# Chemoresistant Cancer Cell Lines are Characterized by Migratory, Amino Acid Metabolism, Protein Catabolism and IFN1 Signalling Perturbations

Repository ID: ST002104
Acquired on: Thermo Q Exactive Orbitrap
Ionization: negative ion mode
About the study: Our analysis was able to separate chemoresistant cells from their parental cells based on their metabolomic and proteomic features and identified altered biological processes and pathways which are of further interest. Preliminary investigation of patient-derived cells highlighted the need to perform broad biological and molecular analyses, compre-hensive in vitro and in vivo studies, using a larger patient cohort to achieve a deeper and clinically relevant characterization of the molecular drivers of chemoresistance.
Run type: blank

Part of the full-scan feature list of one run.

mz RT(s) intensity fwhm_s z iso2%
100.9967 1028 2.0e5 21 - -
535.8590 1028 1.9e5 9 - -
249.7813 1029 2.9e5 46 - -
429.8381 1029 2.1e5 11 - -
228.9006 1030 1.8e5 6 - -
472.6296 1031 5.1e5 76 - -
288.8703 1031 1.5e5 15 - -
203.8537 1032 2.7e5 75 - -
286.8735 1032 2.7e5 19 - -
202.8995 1033 2.4e5 23 - -
300.7582 1033 4.8e5 121 - -
100.9784 1033 2.5e5 12 - -
123.8969 1033 1.3e5 47 - -
305.7627 1034 3.2e5 40 - -
283.8009 1034 2.7e5 96 - -
287.7973 1034 1.7e5 37 - -
224.8974 1034 1.4e5 29 - -
474.6274 1037 5.3e5 67 - -
267.7476 1037 2.0e5 16 - -
323.8743 1037 1.3e5 9 - -
143.0346 1038 2.0e5 34 - -
121.0503 1038 1.5e5 10 - -
123.8980 1038 1.4e5 18 - -
198.9198 1039 1.6e5 36 - -
732.0944 1039 1.5e5 11 - -
130.0920 1039 1.4e5 12 - -
405.6586 1041 4.2e5 51 - -
399.6650 1041 2.9e5 43 - -
218.8277 1041 2.1e5 28 - -
229.7903 1041 2.0e5 18 - -
203.8187 1041 1.7e5 17 - -
694.8060 1041 1.7e5 7 - -
1098.6499 1041 1.5e5 11 - -
128.0714 1041 1.3e5 63 - -
610.8231 1041 1.3e5 6 - -
154.9301 1041 1.3e5 35 - -
407.6566 1041 1.2e5 17 - -
187.8575 1041 1.1e5 57 - -
389.6908 1042 3.3e5 40 - -
307.7259 1042 1.2e5 10 - -
